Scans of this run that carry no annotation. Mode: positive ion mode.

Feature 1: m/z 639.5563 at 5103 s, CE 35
```
371.286 (9)
389.272 (27)
406.488 (17)
579.513 (15)
593.972 (12)
603.747 (8)
610.900 (11)
620.568 (25)
621.450 (100)
622.376 (38)
```

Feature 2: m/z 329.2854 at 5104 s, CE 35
```
251.069 (10)
253.001 (18)
255.050 (9)
283.335 (4)
287.878 (13)
293.249 (7)
297.333 (6)
309.343 (5)
311.223 (100)
312.104 (6)
```

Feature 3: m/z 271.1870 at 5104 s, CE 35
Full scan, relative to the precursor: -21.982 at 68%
```
147.071 (8)
165.161 (21)
177.081 (14)
188.993 (12)
197.196 (7)
215.233 (7)
227.134 (9)
229.192 (7)
230.031 (15)
253.143 (100)
```

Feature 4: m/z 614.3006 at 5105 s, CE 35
```
480.993 (49)
551.200 (27)
567.813 (66)
570.365 (57)
576.122 (38)
578.090 (30)
581.661 (36)
595.463 (99)
596.344 (100)
597.288 (35)
```

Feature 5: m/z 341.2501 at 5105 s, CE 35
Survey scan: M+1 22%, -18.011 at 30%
```
247.131 (5)
307.323 (8)
325.328 (100)
```

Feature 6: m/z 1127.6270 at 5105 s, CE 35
```
562.555 (100)
576.923 (100)
720.566 (30)
832.823 (50)
847.814 (59)
884.974 (77)
944.124 (70)
1014.288 (63)
1041.804 (35)
1126.102 (50)
```

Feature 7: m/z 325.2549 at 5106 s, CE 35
```
157.092 (4)
171.011 (4)
213.198 (5)
247.286 (5)
268.164 (29)
269.168 (100)
284.028 (5)
307.216 (38)
```

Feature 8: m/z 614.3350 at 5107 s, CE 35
```
345.386 (29)
351.401 (36)
375.113 (53)
554.519 (30)
567.276 (30)
567.955 (29)
578.301 (32)
581.975 (41)
595.647 (100)
596.751 (72)
```

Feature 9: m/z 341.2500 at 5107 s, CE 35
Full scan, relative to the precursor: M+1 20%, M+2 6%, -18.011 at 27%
```
307.305 (8)
324.400 (34)
325.305 (100)
```

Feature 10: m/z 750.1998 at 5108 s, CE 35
```
451.001 (19)
485.584 (19)
545.736 (12)
607.865 (12)
623.395 (10)
673.546 (17)
704.100 (11)
713.347 (17)
732.016 (100)
732.841 (20)
```

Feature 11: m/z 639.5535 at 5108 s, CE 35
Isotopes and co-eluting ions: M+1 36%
```
388.314 (17)
389.274 (58)
406.900 (46)
465.236 (17)
467.289 (21)
566.839 (19)
579.609 (20)
611.665 (23)
620.922 (59)
621.606 (100)
```

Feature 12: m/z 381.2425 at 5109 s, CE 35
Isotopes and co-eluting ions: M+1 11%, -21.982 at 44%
```
363.239 (100)
```

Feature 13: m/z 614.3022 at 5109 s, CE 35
```
201.098 (24)
476.342 (27)
525.256 (24)
567.305 (24)
570.746 (82)
581.681 (21)
595.340 (100)
596.395 (96)
597.445 (22)
612.307 (20)
```

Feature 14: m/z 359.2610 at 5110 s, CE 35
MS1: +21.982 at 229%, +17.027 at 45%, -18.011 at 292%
```
106.104 (25)
135.088 (28)
220.929 (22)
247.237 (37)
251.179 (100)
265.272 (85)
313.316 (29)
315.275 (37)
318.110 (28)
323.260 (88)
```

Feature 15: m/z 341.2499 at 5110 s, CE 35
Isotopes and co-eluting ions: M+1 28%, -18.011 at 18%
```
307.338 (8)
325.284 (100)
```

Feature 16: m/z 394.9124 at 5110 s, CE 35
```
302.275 (12)
348.279 (100)
349.275 (25)
377.318 (29)
```

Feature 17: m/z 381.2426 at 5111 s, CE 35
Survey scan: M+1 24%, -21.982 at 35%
```
237.084 (11)
267.227 (14)
279.133 (10)
293.288 (15)
321.289 (14)
335.296 (35)
337.251 (16)
340.021 (11)
345.263 (12)
362.699 (100)
```

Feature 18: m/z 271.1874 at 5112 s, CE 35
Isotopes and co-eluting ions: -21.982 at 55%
```
120.972 (9)
164.966 (18)
170.955 (13)
197.176 (9)
211.157 (12)
224.795 (11)
229.046 (23)
243.307 (13)
253.196 (100)
254.101 (11)
```

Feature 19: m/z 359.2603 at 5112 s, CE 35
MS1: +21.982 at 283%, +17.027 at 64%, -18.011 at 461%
```
265.261 (6)
314.351 (5)
323.194 (7)
341.368 (100)
```

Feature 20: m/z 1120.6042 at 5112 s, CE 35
```
409.446 (72)
443.324 (57)
646.317 (57)
947.788 (52)
956.205 (98)
971.239 (50)
1061.040 (55)
1083.436 (60)
1085.190 (100)
1093.062 (79)
```

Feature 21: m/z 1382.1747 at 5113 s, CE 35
```
993.916 (44)
1307.828 (8)
1368.181 (100)
```

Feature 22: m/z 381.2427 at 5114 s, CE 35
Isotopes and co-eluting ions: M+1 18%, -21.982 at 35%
```
323.167 (4)
335.247 (5)
339.830 (6)
363.262 (100)
```

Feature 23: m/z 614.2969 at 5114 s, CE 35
```
381.310 (25)
395.309 (36)
552.307 (29)
568.438 (42)
569.669 (47)
570.784 (35)
572.656 (24)
595.435 (58)
596.329 (100)
597.157 (58)
```

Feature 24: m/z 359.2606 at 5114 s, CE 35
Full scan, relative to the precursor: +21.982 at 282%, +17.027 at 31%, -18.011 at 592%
```
247.219 (6)
251.235 (26)
296.137 (5)
313.314 (8)
314.370 (7)
315.223 (4)
341.337 (100)
```

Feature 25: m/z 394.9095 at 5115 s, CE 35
```
302.301 (12)
348.291 (100)
349.362 (27)
376.393 (14)
377.368 (22)
```

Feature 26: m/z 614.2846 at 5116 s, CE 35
```
284.236 (17)
340.233 (17)
350.353 (20)
541.614 (22)
568.092 (38)
570.403 (74)
572.567 (33)
590.602 (24)
595.474 (72)
596.328 (100)
```

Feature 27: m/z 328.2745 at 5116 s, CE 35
```
142.964 (4)
214.204 (6)
228.163 (4)
250.196 (5)
282.251 (5)
292.334 (5)
297.146 (5)
310.271 (100)
```

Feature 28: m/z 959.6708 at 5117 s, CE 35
```
580.671 (41)
831.454 (45)
880.604 (49)
894.540 (43)
905.175 (34)
913.540 (56)
914.423 (39)
927.791 (73)
940.900 (100)
950.148 (47)
```

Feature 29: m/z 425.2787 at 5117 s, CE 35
```
235.224 (15)
237.184 (18)
325.249 (15)
363.065 (13)
365.409 (46)
367.337 (17)
379.267 (51)
389.332 (18)
406.267 (35)
407.325 (100)
```

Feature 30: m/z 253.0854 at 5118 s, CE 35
```
129.011 (14)
151.003 (100)
177.221 (7)
197.070 (19)
207.052 (10)
211.941 (15)
217.242 (9)
225.179 (18)
235.259 (44)
238.094 (22)
```

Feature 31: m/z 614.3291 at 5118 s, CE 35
```
227.056 (27)
463.983 (39)
567.428 (42)
568.346 (23)
569.615 (20)
570.605 (38)
572.679 (30)
595.626 (68)
596.393 (100)
598.691 (30)
```

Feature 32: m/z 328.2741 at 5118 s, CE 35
```
214.119 (7)
227.189 (5)
228.263 (6)
250.262 (7)
282.107 (8)
292.362 (5)
310.278 (100)
```

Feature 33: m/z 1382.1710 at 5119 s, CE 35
```
687.564 (51)
1122.160 (100)
1181.284 (45)
1231.229 (37)
1346.027 (42)
1346.643 (59)
```

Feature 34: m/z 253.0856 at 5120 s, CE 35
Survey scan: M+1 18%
```
129.071 (8)
150.950 (100)
152.053 (7)
195.170 (7)
197.144 (16)
211.218 (8)
217.259 (8)
225.245 (14)
235.109 (55)
238.159 (24)
```

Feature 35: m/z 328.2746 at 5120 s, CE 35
```
214.104 (6)
228.049 (5)
249.246 (5)
250.299 (6)
310.281 (100)
```

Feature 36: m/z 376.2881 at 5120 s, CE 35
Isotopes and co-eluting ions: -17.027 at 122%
```
187.034 (23)
271.309 (27)
317.371 (19)
320.344 (17)
327.381 (34)
335.013 (82)
341.271 (100)
357.352 (65)
359.141 (65)
366.923 (15)
```

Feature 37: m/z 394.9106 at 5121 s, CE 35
```
302.315 (12)
348.290 (100)
349.352 (18)
376.305 (8)
377.409 (22)
```

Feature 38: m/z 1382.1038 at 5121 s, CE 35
```
1053.884 (22)
1110.386 (53)
1256.438 (93)
1307.845 (100)
1365.674 (45)
```

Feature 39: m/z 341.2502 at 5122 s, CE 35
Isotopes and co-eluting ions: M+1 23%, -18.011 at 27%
```
121.077 (7)
135.013 (8)
231.231 (5)
247.233 (11)
323.266 (100)
```

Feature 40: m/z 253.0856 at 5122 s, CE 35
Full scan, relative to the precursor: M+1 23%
```
129.048 (11)
151.060 (100)
152.026 (10)
196.993 (17)
211.230 (21)
211.998 (8)
225.250 (20)
232.045 (8)
235.175 (34)
238.094 (11)
```

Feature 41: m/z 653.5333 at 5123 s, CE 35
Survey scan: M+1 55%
```
406.967 (5)
593.239 (6)
634.989 (19)
635.682 (100)
```

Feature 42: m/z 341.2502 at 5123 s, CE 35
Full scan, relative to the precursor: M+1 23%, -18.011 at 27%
```
135.140 (7)
231.097 (6)
245.060 (5)
296.273 (4)
323.294 (63)
324.306 (100)
```

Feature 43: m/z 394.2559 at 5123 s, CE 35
```
302.299 (10)
348.359 (100)
375.344 (4)
376.354 (10)
```

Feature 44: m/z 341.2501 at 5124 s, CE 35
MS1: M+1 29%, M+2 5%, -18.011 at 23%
```
120.988 (5)
135.023 (7)
231.089 (7)
247.266 (10)
323.216 (100)
```

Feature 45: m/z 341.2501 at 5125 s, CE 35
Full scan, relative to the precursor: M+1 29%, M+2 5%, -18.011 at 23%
```
106.940 (4)
120.854 (5)
135.031 (8)
231.205 (6)
232.197 (5)
247.307 (6)
323.282 (83)
324.300 (100)
```

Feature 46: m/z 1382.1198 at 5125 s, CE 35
```
938.425 (74)
1184.943 (100)
```

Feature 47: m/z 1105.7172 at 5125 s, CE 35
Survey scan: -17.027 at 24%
```
622.721 (39)
678.024 (35)
679.539 (37)
681.014 (44)
774.870 (28)
917.173 (30)
923.020 (71)
1065.633 (77)
1084.766 (100)
1092.463 (37)
```

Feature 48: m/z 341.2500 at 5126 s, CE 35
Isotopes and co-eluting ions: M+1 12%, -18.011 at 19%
```
120.983 (6)
135.141 (8)
231.231 (6)
247.294 (11)
305.276 (4)
323.253 (100)
```

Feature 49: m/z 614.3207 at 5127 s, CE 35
```
525.700 (23)
527.741 (22)
553.360 (26)
555.702 (23)
567.384 (29)
568.395 (47)
572.941 (31)
595.495 (100)
596.453 (100)
605.225 (27)
```

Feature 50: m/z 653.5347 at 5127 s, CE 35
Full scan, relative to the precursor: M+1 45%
```
407.122 (8)
455.675 (5)
520.822 (4)
579.200 (5)
597.634 (5)
599.523 (6)
634.913 (22)
635.644 (100)
636.542 (4)
645.269 (5)
```

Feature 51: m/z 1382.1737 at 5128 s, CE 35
```
607.670 (49)
1183.753 (73)
1337.487 (33)
1363.703 (100)
```

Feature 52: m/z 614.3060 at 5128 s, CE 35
```
467.286 (19)
470.082 (17)
525.331 (39)
553.108 (23)
567.403 (30)
568.040 (45)
568.673 (27)
595.617 (94)
596.413 (100)
597.547 (44)
```

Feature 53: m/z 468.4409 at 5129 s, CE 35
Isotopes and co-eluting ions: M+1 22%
```
311.362 (27)
328.260 (8)
368.391 (100)
450.312 (6)
```

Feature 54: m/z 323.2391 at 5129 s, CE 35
```
121.035 (23)
135.057 (19)
169.111 (22)
183.090 (45)
197.002 (20)
245.291 (26)
247.248 (25)
263.173 (21)
295.251 (21)
305.307 (100)
```

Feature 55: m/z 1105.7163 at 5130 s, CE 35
```
661.681 (41)
803.160 (14)
820.697 (46)
893.885 (18)
916.080 (15)
931.842 (28)
1043.947 (71)
1048.121 (100)
1080.934 (22)
1087.562 (25)
```

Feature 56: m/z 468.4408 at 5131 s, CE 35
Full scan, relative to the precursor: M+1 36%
```
328.253 (10)
368.371 (100)
```

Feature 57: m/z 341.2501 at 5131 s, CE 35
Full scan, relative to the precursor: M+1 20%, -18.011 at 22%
```
307.379 (9)
325.310 (100)
```

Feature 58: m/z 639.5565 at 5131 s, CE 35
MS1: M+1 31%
```
386.699 (8)
387.361 (14)
389.281 (27)
406.783 (18)
409.305 (9)
579.160 (12)
603.123 (8)
620.761 (22)
621.454 (100)
622.482 (41)
```

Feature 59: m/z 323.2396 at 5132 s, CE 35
```
135.061 (19)
183.119 (21)
196.905 (16)
245.299 (24)
247.232 (21)
265.137 (21)
267.175 (17)
281.099 (17)
287.256 (16)
305.207 (100)
```

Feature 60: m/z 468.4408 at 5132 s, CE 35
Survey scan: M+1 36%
```
311.370 (22)
328.295 (13)
368.408 (100)
412.509 (7)
451.216 (10)
```

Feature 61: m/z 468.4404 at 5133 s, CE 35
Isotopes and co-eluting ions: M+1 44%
```
311.326 (25)
328.348 (9)
368.386 (100)
412.449 (4)
450.382 (5)
```

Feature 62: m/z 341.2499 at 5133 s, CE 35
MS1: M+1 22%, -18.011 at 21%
```
247.217 (4)
307.229 (6)
325.304 (100)
```

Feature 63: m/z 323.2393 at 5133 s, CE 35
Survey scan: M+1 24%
```
163.036 (22)
182.995 (31)
197.059 (18)
245.226 (18)
247.286 (39)
263.260 (17)
265.252 (22)
287.194 (28)
295.193 (23)
305.330 (100)
```

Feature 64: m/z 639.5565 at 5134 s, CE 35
```
371.340 (18)
387.238 (23)
388.816 (24)
406.950 (31)
559.422 (16)
579.545 (28)
581.497 (19)
611.777 (20)
620.999 (60)
621.738 (100)
```

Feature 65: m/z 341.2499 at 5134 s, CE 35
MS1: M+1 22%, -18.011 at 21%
```
135.091 (7)
172.889 (4)
231.050 (6)
247.230 (5)
248.206 (6)
300.864 (5)
314.360 (14)
323.276 (77)
324.300 (100)
```

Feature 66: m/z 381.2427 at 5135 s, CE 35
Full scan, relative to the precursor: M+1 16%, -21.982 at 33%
```
363.281 (100)
```

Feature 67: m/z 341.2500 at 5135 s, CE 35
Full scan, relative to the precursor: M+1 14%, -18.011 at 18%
```
247.292 (5)
314.348 (15)
325.368 (100)
```

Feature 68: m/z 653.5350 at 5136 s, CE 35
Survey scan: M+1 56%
```
401.439 (7)
611.437 (4)
629.775 (5)
634.805 (18)
635.667 (100)
636.944 (6)
```

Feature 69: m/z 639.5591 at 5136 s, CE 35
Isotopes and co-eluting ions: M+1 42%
```
277.274 (10)
371.060 (18)
387.342 (12)
425.417 (12)
511.425 (11)
611.387 (12)
617.724 (14)
620.862 (56)
621.657 (100)
622.657 (10)
```

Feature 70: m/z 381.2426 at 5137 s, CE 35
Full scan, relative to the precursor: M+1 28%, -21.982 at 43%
```
362.079 (4)
363.308 (100)
```

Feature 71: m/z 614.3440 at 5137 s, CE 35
```
309.222 (17)
553.575 (23)
554.646 (31)
567.767 (15)
572.219 (14)
578.608 (25)
579.271 (25)
595.454 (47)
596.387 (100)
597.292 (37)
```

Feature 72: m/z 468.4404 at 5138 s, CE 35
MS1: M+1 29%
```
311.295 (26)
328.297 (10)
368.394 (100)
369.384 (34)
412.421 (6)
```

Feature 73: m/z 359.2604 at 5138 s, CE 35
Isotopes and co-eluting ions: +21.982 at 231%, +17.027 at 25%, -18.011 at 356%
```
151.077 (4)
202.023 (7)
251.220 (18)
265.091 (8)
315.729 (6)
323.340 (5)
341.372 (100)
```

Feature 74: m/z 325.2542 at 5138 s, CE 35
```
247.286 (8)
267.198 (5)
268.198 (24)
269.195 (100)
307.217 (37)
```

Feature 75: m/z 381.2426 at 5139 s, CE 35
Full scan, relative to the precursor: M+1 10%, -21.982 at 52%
```
363.244 (100)
```

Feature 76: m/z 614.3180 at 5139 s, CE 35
```
315.253 (16)
443.494 (24)
515.599 (29)
555.529 (24)
567.371 (16)
567.994 (17)
569.102 (29)
595.693 (89)
596.588 (100)
597.581 (16)
```

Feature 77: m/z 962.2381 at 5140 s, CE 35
```
567.526 (31)
613.419 (45)
789.751 (47)
897.510 (41)
917.392 (32)
925.936 (32)
935.807 (75)
942.925 (57)
943.617 (59)
952.280 (100)
```

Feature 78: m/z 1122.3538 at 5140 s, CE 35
```
554.777 (7)
758.157 (7)
778.053 (21)
779.138 (8)
878.156 (18)
890.144 (53)
990.205 (100)
991.330 (18)
1052.992 (12)
1089.977 (9)
```

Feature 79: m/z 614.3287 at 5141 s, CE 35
```
323.238 (29)
335.241 (21)
464.129 (16)
490.706 (17)
501.178 (18)
555.485 (20)
568.575 (26)
595.495 (100)
596.335 (74)
597.337 (19)
```

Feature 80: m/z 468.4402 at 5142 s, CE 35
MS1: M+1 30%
```
311.332 (21)
328.282 (10)
368.407 (100)
369.431 (31)
412.484 (5)
```

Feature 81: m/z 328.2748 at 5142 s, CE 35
```
228.077 (6)
250.219 (5)
292.290 (5)
310.313 (100)
311.231 (8)
```

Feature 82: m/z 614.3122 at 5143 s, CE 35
```
381.297 (45)
409.091 (26)
503.373 (24)
539.163 (25)
567.997 (49)
570.130 (26)
595.586 (74)
596.489 (100)
597.330 (28)
603.718 (29)
```

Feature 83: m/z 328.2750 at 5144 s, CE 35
```
213.028 (5)
214.111 (6)
228.155 (4)
250.206 (6)
282.349 (8)
292.212 (4)
309.258 (26)
310.262 (100)
311.327 (6)
```

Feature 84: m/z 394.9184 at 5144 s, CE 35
```
348.299 (100)
349.333 (20)
376.327 (11)
377.427 (30)
```

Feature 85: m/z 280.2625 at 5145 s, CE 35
```
163.181 (7)
165.046 (7)
194.052 (7)
222.114 (11)
236.086 (10)
239.174 (11)
245.246 (64)
262.205 (14)
263.221 (100)
265.048 (23)
```

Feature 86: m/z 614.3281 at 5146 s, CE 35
```
509.944 (43)
515.154 (55)
528.784 (29)
573.237 (47)
578.290 (27)
581.136 (55)
595.434 (100)
596.410 (88)
597.289 (34)
605.301 (56)
```

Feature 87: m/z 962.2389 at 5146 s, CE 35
```
503.433 (84)
604.583 (30)
684.907 (41)
766.075 (31)
877.841 (27)
925.504 (48)
929.521 (75)
942.255 (31)
943.623 (100)
945.410 (27)
```

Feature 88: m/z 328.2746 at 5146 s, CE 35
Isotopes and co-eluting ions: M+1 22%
```
128.915 (5)
143.007 (4)
213.098 (5)
214.178 (6)
282.261 (4)
309.251 (26)
310.259 (100)
```

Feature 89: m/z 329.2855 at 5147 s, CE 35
```
249.121 (7)
250.839 (9)
253.051 (15)
255.219 (5)
283.208 (4)
287.188 (4)
287.973 (6)
297.295 (6)
311.149 (100)
312.307 (4)
```

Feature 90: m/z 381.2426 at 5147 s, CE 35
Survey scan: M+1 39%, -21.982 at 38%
```
322.362 (5)
341.127 (6)
363.294 (100)
364.287 (69)
365.337 (19)
```

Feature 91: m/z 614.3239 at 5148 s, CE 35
```
407.376 (34)
479.671 (25)
565.065 (22)
567.471 (42)
571.759 (33)
577.651 (28)
581.841 (35)
595.726 (53)
596.390 (100)
597.350 (63)
```

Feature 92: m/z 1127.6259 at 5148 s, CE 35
```
535.505 (36)
699.528 (36)
771.905 (29)
844.482 (14)
907.984 (29)
909.340 (16)
920.085 (21)
1025.130 (15)
1081.647 (19)
1109.539 (100)
```

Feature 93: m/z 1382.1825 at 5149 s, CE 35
```
855.890 (78)
901.592 (41)
948.885 (51)
1320.779 (78)
1326.415 (81)
1364.688 (100)
1365.426 (27)
```

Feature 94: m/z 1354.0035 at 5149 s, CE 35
```
933.982 (39)
1251.271 (9)
1259.019 (44)
1299.861 (26)
1310.257 (100)
```

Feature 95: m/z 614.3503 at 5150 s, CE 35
```
356.049 (9)
435.344 (11)
509.366 (15)
541.403 (10)
556.400 (11)
559.432 (11)
590.991 (17)
595.855 (100)
596.976 (20)
606.403 (10)
```

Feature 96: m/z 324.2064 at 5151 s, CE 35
```
212.073 (4)
268.173 (100)
```

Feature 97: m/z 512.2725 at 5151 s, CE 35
```
324.359 (20)
410.271 (18)
465.568 (20)
466.471 (19)
475.400 (22)
477.211 (36)
489.262 (17)
491.520 (20)
494.196 (100)
498.496 (24)
```

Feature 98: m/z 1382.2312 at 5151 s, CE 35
```
1366.099 (100)
1367.294 (7)
```

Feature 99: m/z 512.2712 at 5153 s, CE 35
```
284.323 (18)
311.180 (13)
408.218 (12)
425.307 (18)
466.122 (25)
470.121 (12)
481.544 (14)
493.047 (14)
494.226 (100)
495.333 (30)
```

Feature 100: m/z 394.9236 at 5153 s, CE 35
```
302.270 (17)
303.322 (4)
341.230 (5)
348.326 (100)
376.284 (14)
377.308 (43)
```

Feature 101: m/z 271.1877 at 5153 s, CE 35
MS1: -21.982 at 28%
```
122.917 (10)
165.120 (10)
199.130 (10)
213.192 (9)
229.125 (13)
229.954 (21)
235.091 (9)
243.088 (15)
253.123 (100)
262.982 (10)
```

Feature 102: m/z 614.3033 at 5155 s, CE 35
```
550.417 (22)
552.401 (25)
567.496 (53)
568.620 (25)
572.606 (19)
579.156 (27)
591.184 (20)
595.566 (100)
596.507 (58)
597.380 (32)
```

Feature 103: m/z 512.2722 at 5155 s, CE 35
```
399.245 (22)
424.772 (21)
449.491 (30)
452.949 (24)
463.176 (21)
467.733 (30)
483.448 (21)
493.475 (53)
494.411 (100)
502.933 (43)
```

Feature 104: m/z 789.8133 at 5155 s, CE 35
```
537.592 (28)
626.809 (21)
684.478 (20)
744.519 (19)
753.927 (42)
754.964 (26)
766.081 (28)
767.365 (34)
771.306 (100)
772.131 (22)
```

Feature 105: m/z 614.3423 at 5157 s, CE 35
```
324.208 (24)
388.252 (25)
555.745 (27)
558.886 (19)
568.282 (44)
572.984 (22)
577.141 (36)
595.417 (100)
596.467 (72)
597.380 (39)
```

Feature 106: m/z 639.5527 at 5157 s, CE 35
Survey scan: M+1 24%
```
369.206 (6)
371.045 (7)
389.339 (17)
406.875 (27)
593.235 (18)
598.408 (9)
611.448 (18)
616.957 (7)
621.356 (100)
622.296 (14)
```

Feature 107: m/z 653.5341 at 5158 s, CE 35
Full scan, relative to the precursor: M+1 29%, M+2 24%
```
403.425 (4)
599.849 (5)
607.318 (8)
634.912 (26)
635.686 (100)
```

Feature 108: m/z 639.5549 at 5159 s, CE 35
```
371.228 (17)
375.242 (14)
389.341 (60)
407.009 (22)
579.562 (19)
593.382 (16)
599.160 (15)
611.395 (19)
621.523 (100)
622.404 (25)
```

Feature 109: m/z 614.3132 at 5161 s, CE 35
```
365.388 (21)
471.696 (21)
553.450 (24)
555.252 (24)
567.679 (45)
572.844 (25)
582.234 (24)
595.566 (85)
596.318 (100)
597.484 (24)
```

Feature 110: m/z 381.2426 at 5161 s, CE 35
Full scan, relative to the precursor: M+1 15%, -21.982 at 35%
```
323.047 (4)
363.198 (100)
```

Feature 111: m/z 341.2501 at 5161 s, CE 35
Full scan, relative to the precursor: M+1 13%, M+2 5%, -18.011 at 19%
```
307.353 (6)
314.361 (11)
324.340 (31)
325.273 (100)
```

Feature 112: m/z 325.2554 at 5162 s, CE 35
```
157.039 (4)
171.163 (5)
247.256 (10)
268.228 (23)
269.175 (100)
307.319 (31)
```

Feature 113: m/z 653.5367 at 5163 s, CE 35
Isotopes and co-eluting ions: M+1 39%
```
265.334 (6)
323.263 (5)
383.355 (6)
401.269 (4)
469.114 (4)
612.229 (4)
621.377 (10)
634.878 (26)
635.787 (100)
```

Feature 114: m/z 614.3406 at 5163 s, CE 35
```
331.121 (25)
551.216 (38)
553.847 (51)
557.919 (28)
568.300 (69)
595.437 (54)
596.414 (100)
597.630 (43)
598.475 (26)
599.676 (39)
```

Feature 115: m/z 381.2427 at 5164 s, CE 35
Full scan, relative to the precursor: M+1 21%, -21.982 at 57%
```
321.279 (4)
345.210 (5)
362.697 (17)
363.309 (100)
372.031 (4)
```

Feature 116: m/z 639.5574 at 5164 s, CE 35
```
371.224 (12)
387.288 (15)
389.393 (47)
407.131 (34)
467.342 (15)
593.064 (14)
603.835 (11)
620.617 (25)
621.584 (100)
622.344 (18)
```

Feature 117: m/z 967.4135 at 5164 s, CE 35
```
627.775 (23)
773.150 (38)
822.745 (22)
854.673 (36)
869.655 (32)
923.133 (39)
948.783 (100)
949.614 (29)
957.760 (23)
960.461 (33)
```

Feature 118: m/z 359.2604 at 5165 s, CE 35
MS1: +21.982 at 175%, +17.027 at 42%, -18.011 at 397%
```
202.252 (5)
247.296 (6)
251.307 (15)
265.324 (6)
323.236 (5)
341.299 (100)
```

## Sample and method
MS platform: LTQ-FT (Thermo Fisher Scientific)
Sample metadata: blank or medium control
Dataset: LC-MS analysis of parsley
